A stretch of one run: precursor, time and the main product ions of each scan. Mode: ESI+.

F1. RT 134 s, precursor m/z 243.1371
111.081:8 120.084:8 129.066:21 132.102:64 141.065:15 159.000:9 167.059:10 197.129:100 198.129:8 207.101:13 208.089:8 208.804:8 211.135:11 225.120:11 232.119:8 241.112:13 241.141:12 243.134:23

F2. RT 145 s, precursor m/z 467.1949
115.093:59 123.047:56 127.009:71 137.056:74 167.095:56 183.066:65 205.080:62 223.068:59 243.022:71 245.078:68 265.106:62 266.047:59 267.154:53 274.087:56 287.142:100 302.157:65 362.093:56 429.872:56

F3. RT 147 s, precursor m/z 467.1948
177.004:5 196.993:5 212.077:4 221.079:4 231.106:5 233.150:5 247.155:4 255.107:4 261.154:4 272.136:4 281.138:4 296.153:4 305.098:4 369.240:4 371.176:4 380.100:5 464.942:4 467.188:100

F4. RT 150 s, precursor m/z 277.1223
95.082:7 103.055:24 111.078:14 120.081:74 121.079:7 166.086:100 167.091:13 171.124:9 179.105:7 179.124:9 183.089:9 217.054:8 223.136:9 231.111:37 232.120:20 243.217:9 253.164:8 258.172:9

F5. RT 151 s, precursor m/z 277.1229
87.027:6 102.040:6 103.053:11 113.076:7 120.080:100 121.084:15 131.051:6 132.102:6 166.086:53 167.088:9 172.121:8 198.117:7 204.045:6 223.133:6 229.076:8 231.113:34 232.121:10 250.080:6

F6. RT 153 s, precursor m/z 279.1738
93.069:6 95.082:4 103.054:7 104.058:8 120.081:100 121.082:10 132.098:4 166.084:33 167.084:5 186.093:9 204.125:5 231.113:13 232.118:5 233.165:9 245.237:4 277.119:9 279.171:22

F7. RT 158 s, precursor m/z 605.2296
119.049:6 123.043:6 151.036:7 183.008:8 191.070:6 217.004:7 231.130:7 241.079:6 249.108:7 264.127:6 279.024:6 317.203:7 422.767:6 429.209:8 521.693:7 526.299:6 562.782:8 605.222:100

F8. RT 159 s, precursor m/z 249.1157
115.057:7 116.063:10 119.086:8 128.062:7 129.068:6 130.075:4 131.047:5 145.068:9 159.080:6 161.057:5 170.065:4 175.076:4 181.058:4 187.074:6 189.086:6 204.080:10 207.102:4 249.112:100

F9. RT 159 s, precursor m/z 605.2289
199.061:5 203.075:8 205.137:5 250.111:5 251.121:7 265.142:5 283.130:6 326.247:5 360.256:5 365.135:6 428.159:5 432.167:6 433.673:5 435.136:8 485.664:6 535.046:6 602.703:9 605.222:100

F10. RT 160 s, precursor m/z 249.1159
115.054:11 116.061:6 128.062:6 129.070:6 131.089:4 141.071:8 144.055:6 157.066:5 159.082:4 171.087:5 172.052:4 187.077:9 204.073:5 205.091:6 219.099:6 231.101:8 233.118:4 249.113:100

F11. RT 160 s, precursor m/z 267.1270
116.062:10 117.070:6 128.061:8 129.069:6 141.069:7 144.058:7 157.066:5 159.081:4 173.061:5 187.075:9 204.080:4 205.088:5 231.101:6 237.116:7 249.112:100 250.118:17 265.144:5

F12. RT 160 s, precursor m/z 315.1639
105.036:18 107.055:10 120.081:14 121.087:10 132.058:12 149.060:17 151.045:12 155.085:14 211.075:52 212.080:10 225.092:30 237.089:13 238.098:15 279.138:100 279.203:11 280.142:29 281.146:14 297.152:17

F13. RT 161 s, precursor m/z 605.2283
219.107:7 250.113:10 252.115:7 267.122:7 293.136:9 294.178:6 297.150:8 321.107:6 323.151:9 325.192:6 328.131:7 365.132:14 365.178:7 484.193:7 485.147:6 558.940:6 602.048:7 605.219:100

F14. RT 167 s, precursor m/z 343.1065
110.035:10 119.047:5 132.102:8 140.050:5 146.056:4 155.073:9 159.079:4 163.075:34 181.050:100 182.052:15 185.166:28 199.056:12 213.160:15 283.153:6 304.199:5 325.091:25 326.096:8 341.194:8

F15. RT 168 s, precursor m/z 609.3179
108.044:9 109.103:9 115.070:8 189.052:8 199.061:8 249.097:8 279.117:10 293.105:9 305.140:10 323.137:9 337.139:9 343.100:8 349.155:9 365.132:16 405.156:8 480.172:9 489.593:11 609.310:100

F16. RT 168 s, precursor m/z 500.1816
120.084:8 123.043:7 125.031:7 140.049:8 153.054:14 171.001:7 181.049:100 182.055:19 199.061:13 201.006:7 239.123:7 240.126:7 281.141:8 283.090:8 325.090:24 343.101:49 380.674:9 492.223:7

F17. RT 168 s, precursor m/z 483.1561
125.058:10 140.046:11 153.057:14 161.060:8 165.066:8 177.054:8 181.050:100 182.053:20 199.057:11 207.065:14 223.133:8 231.065:35 283.079:14 313.093:8 325.102:9 340.101:9 343.103:18 433.163:11

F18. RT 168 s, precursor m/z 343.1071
123.006:6 140.046:5 163.074:8 181.050:100 182.055:10 183.053:5 199.062:13 325.089:16 326.090:6 343.104:4

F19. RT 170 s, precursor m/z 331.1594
149.059:52 152.063:16 179.086:16 189.069:17 190.071:15 202.081:15 207.078:19 211.073:23 219.080:17 237.089:45 249.126:22 251.105:22 253.085:21 253.123:16 259.110:22 277.120:100 278.124:25 295.131:35

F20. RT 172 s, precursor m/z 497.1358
97.061:7 99.044:7 125.071:8 140.047:7 153.055:9 167.071:9 181.050:100 182.055:14 199.058:27 211.072:8 264.169:7 267.157:10 269.065:7 297.147:11 325.098:15 337.105:18 343.100:51 380.169:8

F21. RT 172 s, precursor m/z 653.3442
116.068:10 140.073:11 181.044:14 184.072:10 197.074:11 206.984:9 266.118:9 267.156:9 283.184:9 309.164:10 337.098:9 341.189:9 427.140:12 509.123:10 516.104:9 616.580:10 645.651:10 653.336:100

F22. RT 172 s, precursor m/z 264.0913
103.054:9 111.014:7 120.082:14 129.021:7 129.063:5 154.075:10 163.028:5 182.107:100 183.109:6 207.107:6 209.154:7 217.049:5 218.052:6 218.081:20 219.091:8 227.161:9 228.164:6 235.062:6

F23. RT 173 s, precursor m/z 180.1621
91.058:7 95.023:6 101.096:15 107.070:58 108.072:5 118.999:8 119.053:9 126.044:14 128.060:10 145.017:14 149.047:9 153.066:10 154.075:31 154.097:7 163.026:7 163.133:100 164.136:20 175.065:8

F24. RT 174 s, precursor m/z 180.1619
101.096:10 107.070:61 108.072:10 118.997:5 119.049:5 126.042:5 129.018:6 141.069:6 145.021:8 147.043:14 151.050:6 154.074:9 161.059:7 163.132:100 163.158:6 164.135:7 169.093:5 175.063:16

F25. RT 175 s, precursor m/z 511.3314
110.037:5 181.049:17 267.156:100 268.159:19

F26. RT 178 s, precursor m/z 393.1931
95.018:6 111.005:6 117.053:6 144.984:7 166.092:6 177.049:6 185.112:6 193.042:6 214.039:6 226.092:6 227.103:8 232.110:7 233.126:10 290.073:6 302.111:6 369.133:6 378.156:7 393.189:100

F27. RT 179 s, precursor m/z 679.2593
191.075:6 236.957:6 265.110:6 309.062:6 327.159:6 349.107:31 350.105:8 351.119:100 352.125:25 353.126:6 353.154:6 357.091:6 365.135:9 366.140:9 391.124:6 396.245:6 541.800:6 665.980:6

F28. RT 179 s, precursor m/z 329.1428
153.068:16 199.072:37 211.076:100 212.076:16 218.073:17 237.091:53 249.088:15 263.107:32 265.122:16 266.125:17 275.107:35 291.101:84 292.106:23 293.118:47 309.112:41 310.118:17 311.128:63 312.130:28

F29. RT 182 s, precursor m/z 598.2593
167.068:28 173.059:23 180.087:15 187.074:11 190.061:11 191.067:12 193.084:15 205.088:41 206.091:16 217.083:25 235.097:44 265.108:100 266.114:20 383.149:14 401.161:40 402.162:16 415.163:17 422.182:11

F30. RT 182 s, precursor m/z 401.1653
109.070:4 205.069:5 211.094:100 212.098:16 213.073:5 231.971:4 383.163:17 384.165:9 399.191:8

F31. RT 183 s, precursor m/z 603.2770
181.051:6 209.050:11 227.062:21 228.060:5 245.070:28 249.062:6 263.081:15 333.138:5 389.467:4 414.176:4 415.164:100 416.164:24 417.164:7 433.172:6 448.146:5 478.653:5 485.217:5 545.578:4

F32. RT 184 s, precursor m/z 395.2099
112.089:26 115.076:30 122.035:25 129.054:25 137.821:25 219.106:26 234.166:27 277.061:27 303.201:29 307.185:43 350.121:29 352.107:26 370.169:31 375.100:30 382.203:27 393.188:100 393.294:29 393.404:30

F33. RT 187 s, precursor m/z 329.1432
149.058:17 151.074:10 153.070:13 183.078:14 193.066:10 211.076:100 212.081:15 251.105:11 252.107:10 253.085:38 254.089:12 268.265:16 269.119:21 273.096:10 286.285:13 291.099:11 311.128:42 312.129:19

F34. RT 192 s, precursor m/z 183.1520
95.012:6 100.075:7 107.086:6 108.018:6 109.030:6 128.021:6 137.073:8 141.953:7 142.078:7 145.099:6 147.112:8 156.139:100 157.141:15 158.154:7 166.077:6 169.085:7 181.050:24 183.150:28

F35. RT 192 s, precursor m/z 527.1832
140.046:5 153.053:19 181.049:100 182.053:12 185.081:12 199.059:15 325.091:16 343.103:23 344.104:6

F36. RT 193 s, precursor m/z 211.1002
105.034:36 106.036:6 149.060:100 150.063:13

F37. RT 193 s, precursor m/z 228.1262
96.055:4 105.034:26 111.081:4 127.112:6 149.059:100 150.063:15 191.113:4 191.174:5 209.182:8

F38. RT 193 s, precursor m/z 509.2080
102.990:6 140.048:6 153.053:10 181.049:100 181.843:6 182.051:12 192.973:6 199.058:15 219.127:6 233.080:19 273.074:6 325.093:17 343.101:21 344.106:6 351.070:6 372.134:6 390.111:6 468.309:6

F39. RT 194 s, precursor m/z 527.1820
125.059:4 140.046:4 153.053:10 154.063:4 155.069:5 181.050:100 182.051:16 185.080:33 186.087:5 187.085:5 199.059:12 325.091:17 343.102:45 344.105:8 356.005:5 519.021:4

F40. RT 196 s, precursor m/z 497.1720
125.060:10 141.058:5 151.040:100 152.042:19 153.054:9 169.049:29 174.038:7 185.081:44 186.088:6 295.079:25 297.149:6 298.120:5 313.093:33 314.093:7 324.210:5 348.148:5 355.188:6 479.210:6

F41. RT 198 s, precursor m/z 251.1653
109.099:7 169.098:6 179.140:6 187.078:6 189.131:6 191.026:13 195.096:5 200.021:8 207.124:6 207.170:9 229.100:6 232.131:6 233.117:6 241.098:7 249.111:8 249.143:21 251.162:100

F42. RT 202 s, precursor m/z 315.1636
105.035:12 109.099:10 129.068:9 149.059:25 153.072:10 154.083:6 195.178:6 205.137:7 211.075:35 212.082:6 225.091:26 226.099:8 237.090:8 239.169:11 279.138:100 280.141:36 281.148:7 297.147:16

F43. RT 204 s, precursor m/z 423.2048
123.080:8 151.047:6 185.123:6 194.021:12 194.121:11 203.024:6 223.094:100 224.096:11 225.103:7 241.057:6 258.193:6 263.127:6 282.816:8 289.089:6 381.240:7 406.268:6 421.299:7 423.200:7

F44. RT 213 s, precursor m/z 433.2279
107.050:22 121.065:11 131.049:20 147.081:17 159.079:10 173.060:12 173.097:7 187.113:20 203.073:15 213.127:13 227.101:8 235.091:9 307.169:100 308.173:17 319.166:8 349.179:26 361.179:26 379.186:9

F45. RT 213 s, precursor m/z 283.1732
107.050:100 108.052:19 108.090:10 115.053:9 115.076:8 117.070:8 123.041:9 129.076:8 133.066:11 153.132:8 163.072:8 189.126:17 203.109:9 211.103:8 223.089:10 243.236:8 245.224:8 264.121:8

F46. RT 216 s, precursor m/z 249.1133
99.046:88 105.071:41 111.127:45 119.086:45 135.120:39 147.117:100 157.033:41 169.067:43 169.127:43 188.067:39 193.126:69 202.090:45 213.123:47 213.923:45 215.172:49 229.112:45 233.069:43 247.071:47

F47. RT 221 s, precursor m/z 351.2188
131.069:9 147.115:9 181.082:8 182.114:12 185.098:9 212.014:9 217.005:8 223.080:8 227.052:9 230.958:11 255.078:8 265.143:11 290.051:14 305.247:8 326.125:8 331.156:9 349.200:25 351.214:100

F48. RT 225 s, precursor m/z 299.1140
109.067:12 127.072:11 149.129:14 181.128:11 183.086:11 191.108:23 211.074:20 223.121:13 232.065:13 237.087:22 239.239:13 240.242:12 257.245:100 258.254:17 262.192:13 275.250:24 279.138:30 297.149:29

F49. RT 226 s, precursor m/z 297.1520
128.063:25 167.106:20 191.082:24 199.079:18 209.117:19 211.077:24 216.095:18 223.076:40 224.085:24 237.091:46 238.091:20 251.108:31 257.096:27 257.248:77 261.130:26 275.261:26 279.139:100 280.142:26

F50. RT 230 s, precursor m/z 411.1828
217.083:100 218.088:14 305.057:5

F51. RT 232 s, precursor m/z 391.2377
123.043:11 149.023:11 150.025:10 151.094:10 207.100:12 213.111:12 217.145:21 227.129:15 231.122:23 245.136:25 283.156:15 355.211:25 356.216:12 373.222:100 374.225:15 388.205:11 389.155:12 389.184:19

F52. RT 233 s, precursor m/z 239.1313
95.086:9 97.101:6 105.034:48 106.037:6 109.064:6 109.103:5 123.045:5 139.110:7 145.015:4 149.094:5 163.076:100 164.079:23 167.139:5 185.080:7 208.089:5 211.129:5 215.960:5 229.100:5

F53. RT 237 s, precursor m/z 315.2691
105.035:5 149.060:11 212.202:100 213.204:18 313.163:6

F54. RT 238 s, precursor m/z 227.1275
93.074:9 101.060:8 111.039:7 129.128:8 139.967:10 147.127:11 149.063:14 153.085:8 155.099:8 161.944:8 163.940:27 173.121:8 183.956:8 186.958:8 187.168:9 209.117:8 209.149:8 227.126:100

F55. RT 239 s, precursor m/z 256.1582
105.033:20 107.038:6 117.091:7 119.069:6 124.044:4 163.076:100 164.077:21 181.168:5

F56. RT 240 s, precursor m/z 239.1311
105.034:40 135.118:6 163.075:100 164.079:15

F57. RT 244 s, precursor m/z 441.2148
105.030:7 119.088:10 155.086:9 209.121:9 213.182:10 243.090:10 253.984:8 255.107:10 337.167:8 339.133:7 341.074:8 391.817:7 404.272:8 416.227:7 424.125:10 439.166:6 439.234:11 441.210:100

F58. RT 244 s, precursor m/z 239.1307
97.028:4 105.034:65 106.036:12 117.091:4 163.076:100 164.078:18 237.108:5

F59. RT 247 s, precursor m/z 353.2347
151.094:3 153.129:3 163.110:3 167.070:3 189.126:3 190.103:3 220.102:3 229.154:3 280.111:3 296.204:3 307.188:3 311.188:3 332.217:3 333.203:3 338.241:3 351.171:4 351.214:12 353.230:100

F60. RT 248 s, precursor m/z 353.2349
99.060:6 121.066:5 123.078:6 163.077:6 163.115:5 185.134:5 195.097:5 221.115:5 222.068:5 233.181:5 237.224:5 251.083:5 256.025:5 259.204:6 313.211:6 315.103:7 351.211:20 353.230:100

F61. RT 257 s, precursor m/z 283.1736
105.070:5 107.049:100 108.053:11 133.065:12 147.080:6 189.127:13 190.131:8 219.206:5

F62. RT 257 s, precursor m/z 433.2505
97.100:7 105.071:5 125.095:12 128.033:5 169.124:6 171.103:8 189.116:13 227.127:100 228.131:14 245.138:58 246.141:20 275.198:5 288.159:7 317.228:5 397.221:30 398.230:11 415.232:96 416.238:32

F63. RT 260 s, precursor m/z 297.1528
107.050:100 108.051:11 123.118:5 133.063:8 149.133:4 183.108:4 188.119:5 223.172:5 229.124:5 239.236:5 252.077:4 255.164:6 255.228:4 257.249:26 258.249:11 259.084:4 276.085:9 295.188:7

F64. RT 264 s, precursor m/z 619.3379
117.094:3 143.001:3 143.027:3 177.111:3 185.039:3 203.053:7 255.230:9 256.239:7 257.241:4 293.175:3 347.100:3 365.101:3 373.224:3 457.275:13 458.279:3 459.250:5 617.363:3 619.330:100

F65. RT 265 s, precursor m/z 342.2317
105.035:29 119.088:28 125.021:29 132.089:35 153.017:54 163.108:31 171.099:47 182.117:42 189.110:49 190.123:30 193.160:60 200.126:39 249.184:100 250.188:42 267.196:67 268.191:80 285.072:42 313.069:31

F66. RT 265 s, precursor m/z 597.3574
102.068:5 124.080:4 145.049:7 149.138:4 153.131:7 163.061:13 219.210:4 237.222:11 255.232:100 256.234:20 257.237:7 273.242:13 311.166:4 325.112:7

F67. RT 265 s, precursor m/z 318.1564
108.057:7 109.026:7 119.017:7 135.034:7 149.062:7 153.129:6 158.997:6 173.030:6 183.105:6 191.036:13 200.047:11 201.006:11 237.032:19 246.142:8 262.093:8 279.040:8 285.208:8 318.152:100

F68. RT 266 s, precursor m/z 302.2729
94.063:6 107.077:6 109.101:11 110.061:5 123.067:7 135.120:5 136.083:8 179.052:5 224.238:5 236.235:30 249.224:12 250.221:6 264.231:5 266.248:100 267.252:31 268.250:6 282.161:6 284.260:14

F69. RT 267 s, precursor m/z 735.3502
203.050:7 303.148:7 347.105:11 361.091:7 365.141:9 405.106:8 423.062:7 423.108:7 435.114:8 442.130:16 457.277:17 458.274:9 463.103:7 481.113:13 619.325:15 689.342:12 690.344:7 735.343:100

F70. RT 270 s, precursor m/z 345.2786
105.037:6 226.216:100 227.220:15 345.275:42

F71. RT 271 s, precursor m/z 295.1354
115.053:9 128.067:5 129.067:6 141.074:6 145.063:8 152.060:8 165.066:9 166.071:5 181.064:7 183.074:8 193.060:6 211.077:100 212.084:18 257.248:16 276.119:6 277.213:8 287.145:6 293.219:5

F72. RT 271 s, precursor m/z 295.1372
115.054:5 128.063:6 131.049:6 141.066:6 168.057:8 183.079:4 211.076:100 212.079:22 237.087:6 237.145:4 257.246:5 279.197:5

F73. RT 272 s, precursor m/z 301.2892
240.232:100 241.236:17 254.247:5 257.249:4

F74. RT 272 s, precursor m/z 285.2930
111.049:18 111.116:21 125.098:18 143.835:18 173.153:20 180.999:18 190.109:21 194.105:21 213.170:17 219.083:17 237.098:17 240.233:100 241.241:21 243.233:12 245.100:19 283.122:18

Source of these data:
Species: Homo sapiens
Mass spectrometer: maXis
Study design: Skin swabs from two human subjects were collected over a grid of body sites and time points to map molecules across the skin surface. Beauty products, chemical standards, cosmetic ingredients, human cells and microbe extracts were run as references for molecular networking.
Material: skin swab
Study: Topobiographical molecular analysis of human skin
